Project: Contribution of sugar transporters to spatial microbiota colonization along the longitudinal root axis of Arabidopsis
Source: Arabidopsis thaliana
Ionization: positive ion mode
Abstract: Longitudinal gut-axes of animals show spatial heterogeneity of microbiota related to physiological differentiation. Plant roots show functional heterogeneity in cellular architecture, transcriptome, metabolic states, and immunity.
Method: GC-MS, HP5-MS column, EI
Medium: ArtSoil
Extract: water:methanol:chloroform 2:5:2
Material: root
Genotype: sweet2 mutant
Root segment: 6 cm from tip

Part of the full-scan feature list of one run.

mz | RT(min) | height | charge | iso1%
84.1 | 5.52 | 1.7e4 | - | -
99.1 | 5.52 | 1.4e4 | - | -
142.1 | 5.52 | 1.4e4 | - | -
117.1 | 5.55 | 1.5e4 | - | -
113.0 | 5.58 | 3.8e4 | 1 | 12
281.0 | 5.64 | 2.5e4 | 1 | 30
85.1 | 5.67 | 2.7e4 | - | -
104.0 | 5.67 | 1.4e4 | - | -
89.0 | 5.67 | 1.2e4 | - | -
85.1 | 5.73 | 1.7e4 | - | -
71.1 | 5.76 | 7.0e4 | - | -
70.1 | 5.76 | 2.5e4 | - | -
113.1 | 5.76 | 2.0e4 | 1 | 11
112.1 | 5.76 | 1.2e4 | - | -
102.1 | 5.82 | 7.0e4 | 1 | 15
175.1 | 5.86 | 1.9e4 | 1 | 15
131.1 | 5.88 | 5.6e4 | - | -
152.0 | 5.95 | 1.6e5 | 1 | 14
166.1 | 5.95 | 2.3e4 | - | -
167.1 | 5.95 | 2.1e4 | 1 | 18
207.0 | 5.97 | 2.2e5 | 1 | 21
295.1 | 5.97 | 6.6e4 | 1 | 31
191.0 | 5.97 | 1.2e4 | 1 | 20
151.0 | 6.14 | 1.2e4 | 1 | 15
71.1 | 6.14 | 9.3e4 | - | -
85.1 | 6.14 | 7.3e4 | 1 | 9
84.1 | 6.14 | 2.5e4 | - | -
70.1 | 6.15 | 2.5e4 | - | -
113.1 | 6.15 | 1.9e4 | 1 | 12
207.0 | 6.17 | 4.1e5 | 1 | 21
295.1 | 6.17 | 1.2e5 | 1 | 29
191.0 | 6.17 | 2.2e4 | 1 | 24
279.1 | 6.17 | 1.4e4 | - | -
73.1 | 6.17 | 2.1e5 | 1 | 9
199.0 | 6.18 | 6.5e4 | 1 | 13
110.0 | 6.18 | 2.0e4 | - | -
184.0 | 6.18 | 5.6e4 | 1 | 11
71.1 | 6.21 | 3.6e4 | - | -
85.1 | 6.21 | 2.7e4 | - | -
117.1 | 6.22 | 1.4e5 | 1 | 12
191.1 | 6.22 | 4.1e4 | 1 | 23
190.1 | 6.22 | 3.8e4 | - | -
219.1 | 6.22 | 1.6e4 | 1 | 17
133.0 | 6.22 | 1.4e4 | - | -
173.1 | 6.31 | 3.7e4 | 1 | 15
117.0 | 6.31 | 1.7e4 | - | -
201.1 | 6.62 | 5.3e4 | 1 | 18
83.1 | 6.62 | 1.7e4 | - | -
113.1 | 6.63 | 1.4e4 | 1 | 15
71.1 | 6.64 | 5.0e4 | - | -
85.1 | 6.64 | 3.4e4 | - | -
70.1 | 6.64 | 1.6e4 | - | -
84.1 | 6.64 | 1.5e4 | - | -
105.0 | 6.65 | 1.5e4 | - | -
187.1 | 6.68 | 8.5e4 | 1 | 17
103.0 | 6.68 | 5.6e4 | 1 | 12
116.1 | 6.69 | 8.3e4 | 1 | 16
71.1 | 6.70 | 2.0e4 | - | -
102.0 | 6.87 | 2.8e4 | - | -
97.1 | 6.88 | 3.5e4 | 1 | 12
126.0 | 6.88 | 1.7e4 | - | -
139.1 | 6.88 | 1.6e4 | - | -
82.1 | 6.88 | 1.4e4 | - | -
169.1 | 6.88 | 4.2e4 | 1 | 12
154.1 | 6.88 | 3.7e4 | - | -
83.1 | 6.88 | 3.4e4 | 1 | 13
87.1 | 6.88 | 1.9e4 | - | -
96.1 | 6.88 | 1.3e4 | - | -
281.0 | 6.92 | 2.0e4 | 1 | 29
83.1 | 6.94 | 3.8e4 | - | -
87.1 | 6.94 | 1.7e4 | - | -
126.0 | 6.94 | 1.6e4 | - | -
82.1 | 6.94 | 1.2e4 | - | -
169.1 | 6.95 | 3.9e4 | 1 | 11
154.1 | 6.95 | 3.7e4 | 1 | 11
97.1 | 6.95 | 3.3e4 | - | -
139.1 | 6.95 | 1.5e4 | - | -
251.1 | 6.98 | 1.2e4 | 1 | 21
84.1 | 6.99 | 7.4e4 | - | -
265.1 | 6.99 | 5.8e4 | 1 | 18
226.1 | 6.99 | 4.3e4 | 1 | 15
183.1 | 6.99 | 3.7e4 | - | -
142.1 | 6.99 | 2.0e4 | - | -
211.1 | 6.99 | 2.0e4 | - | -
167.1 | 7.07 | 2.3e4 | 1 | 19
152.0 | 7.08 | 6.6e4 | 1 | 13
147.1 | 7.13 | 3.1e6 | 1 | 17
73.1 | 7.13 | 1.7e6 | 1 | 10
133.0 | 7.13 | 1.0e6 | 1 | 16
146.1 | 7.13 | 4.3e5 | - | -
86.0 | 7.13 | 2.3e5 | 1 | 13
72.1 | 7.13 | 1.9e5 | - | -
100.0 | 7.13 | 1.8e5 | 1 | 12
131.0 | 7.13 | 1.8e5 | - | -
89.0 | 7.13 | 1.7e5 | 1 | 9
103.0 | 7.13 | 1.5e5 | 1 | 13
174.0 | 7.13 | 8.9e4 | - | -
117.0 | 7.13 | 6.7e4 | - | -
132.0 | 7.13 | 6.2e4 | - | -
119.0 | 7.13 | 5.5e4 | 1 | 16
163.0 | 7.13 | 5.2e4 | - | -
70.0 | 7.13 | 4.5e4 | - | -
130.0 | 7.13 | 3.7e4 | - | -
115.0 | 7.13 | 3.1e4 | - | -
175.0 | 7.13 | 2.1e4 | - | -
116.0 | 7.13 | 2.1e4 | - | -
144.0 | 7.13 | 1.8e4 | - | -
61.0 | 7.13 | 1.7e4 | 1 | 7
71.1 | 7.13 | 1.7e4 | - | -
188.0 | 7.13 | 1.3e4 | - | -
220.1 | 7.13 | 8.0e5 | 1 | 19
235.1 | 7.13 | 7.8e5 | 1 | 20
160.0 | 7.13 | 2.6e5 | 1 | 16
205.1 | 7.13 | 1.4e5 | 1 | 19
190.1 | 7.13 | 1.3e5 | 1 | 19
66.0 | 7.13 | 2.9e4 | - | -
118.0 | 7.13 | 2.5e4 | - | -
158.0 | 7.13 | 1.2e4 | - | -
155.0 | 7.16 | 2.7e4 | 1 | 18
355.1 | 7.16 | 2.5e4 | 1 | 35
267.0 | 7.16 | 2.1e4 | 1 | 26
142.0 | 7.16 | 1.3e4 | - | -
71.1 | 7.21 | 2.3e4 | - | -
86.1 | 7.27 | 3.3e4 | - | -
71.1 | 7.33 | 1.7e4 | - | -
85.1 | 7.33 | 1.3e4 | - | -
187.1 | 7.39 | 1.6e4 | 1 | 17
70.1 | 7.51 | 1.7e4 | - | -
86.1 | 7.52 | 2.1e4 | - | -
281.0 | 7.52 | 1.5e5 | 1 | 28
369.1 | 7.52 | 5.7e4 | 1 | 39
265.0 | 7.52 | 1.7e4 | 1 | 24
207.0 | 7.52 | 1.4e4 | 1 | 26
241.0 | 7.56 | 7.8e4 | 1 | 17
184.0 | 7.64 | 1.7e4 | 1 | 14
132.1 | 7.68 | 3.5e5 | 1 | 12
73.1 | 7.68 | 2.2e5 | 1 | 10
89.0 | 7.68 | 4.2e4 | 1 | 13
102.0 | 7.68 | 1.7e4 | - | -
211.0 | 7.69 | 1.3e4 | 1 | 15
85.1 | 7.73 | 1.4e5 | 1 | 7
70.1 | 7.73 | 4.6e4 | - | -
84.1 | 7.73 | 3.5e4 | - | -
99.1 | 7.73 | 3.3e4 | 1 | 9
112.1 | 7.73 | 2.4e4 | - | -
126.1 | 7.73 | 1.7e4 | - | -
83.1 | 7.73 | 1.4e4 | - | -
71.1 | 7.74 | 2.1e5 | 1 | 7
170.2 | 7.74 | 3.7e4 | 1 | 14
98.1 | 7.74 | 3.2e4 | - | -
113.1 | 7.74 | 2.6e4 | 1 | 10
141.1 | 7.74 | 1.4e4 | 1 | 12
85.1 | 7.86 | 1.8e4 | - | -
71.1 | 7.89 | 2.8e4 | - | -
228.1 | 7.92 | 2.6e5 | 1 | 13
73.1 | 7.92 | 1.8e5 | 1 | 9
184.0 | 7.92 | 1.2e5 | 1 | 11
134.0 | 7.92 | 8.0e4 | 1 | 11
110.0 | 7.92 | 6.5e4 | 1 | 4
77.0 | 7.92 | 4.7e4 | - | -
285.1 | 7.92 | 1.2e4 | 1 | 18
281.0 | 7.96 | 2.9e4 | 1 | 25
71.1 | 7.98 | 2.5e4 | - | -
85.1 | 7.98 | 1.8e4 | - | -
144.1 | 7.99 | 1.1e5 | 1 | 14
218.1 | 7.99 | 2.5e4 | 1 | 24
169.0 | 8.03 | 1.4e4 | 1 | 16
133.0 | 8.04 | 2.2e4 | - | -
105.1 | 8.04 | 1.2e4 | - | -
207.0 | 8.16 | 1.3e4 | 1 | 23
281.0 | 8.16 | 1.1e5 | 1 | 28
369.1 | 8.16 | 3.6e4 | 1 | 40
189.1 | 8.17 | 3.6e4 | - | -
171.1 | 8.18 | 4.0e4 | 1 | 18
174.1 | 8.19 | 1.3e4 | - | -
73.1 | 8.28 | 7.8e4 | 1 | 10
117.1 | 8.28 | 4.6e4 | 1 | 13
116.1 | 8.28 | 1.9e4 | - | -
103.0 | 8.28 | 1.2e4 | - | -
131.1 | 8.28 | 5.6e4 | 1 | 13
179.0 | 8.32 | 5.3e4 | 1 | 15
105.0 | 8.32 | 2.9e4 | - | -
135.0 | 8.32 | 2.5e4 | 1 | 17
65.1 | 8.42 | 3.0e4 | - | -
117.0 | 8.42 | 2.6e4 | - | -
80.0 | 8.42 | 2.3e4 | - | -
115.0 | 8.42 | 2.2e4 | - | -
119.1 | 8.42 | 2.1e4 | 1 | 14
105.0 | 8.42 | 1.8e4 | - | -
159.1 | 8.42 | 1.3e4 | - | -
64.1 | 8.42 | 1.3e4 | - | -
175.1 | 8.42 | 9.4e5 | 1 | 14
190.1 | 8.42 | 1.7e5 | 1 | 17
91.0 | 8.42 | 4.0e4 | 1 | 9
66.0 | 8.42 | 2.4e4 | - | -
128.0 | 8.42 | 1.4e4 | - | -
71.1 | 8.45 | 3.5e4 | - | -
84.1 | 8.45 | 1.3e4 | - | -
99.1 | 8.45 | 1.3e4 | - | -
132.1 | 8.45 | 1.2e4 | - | -
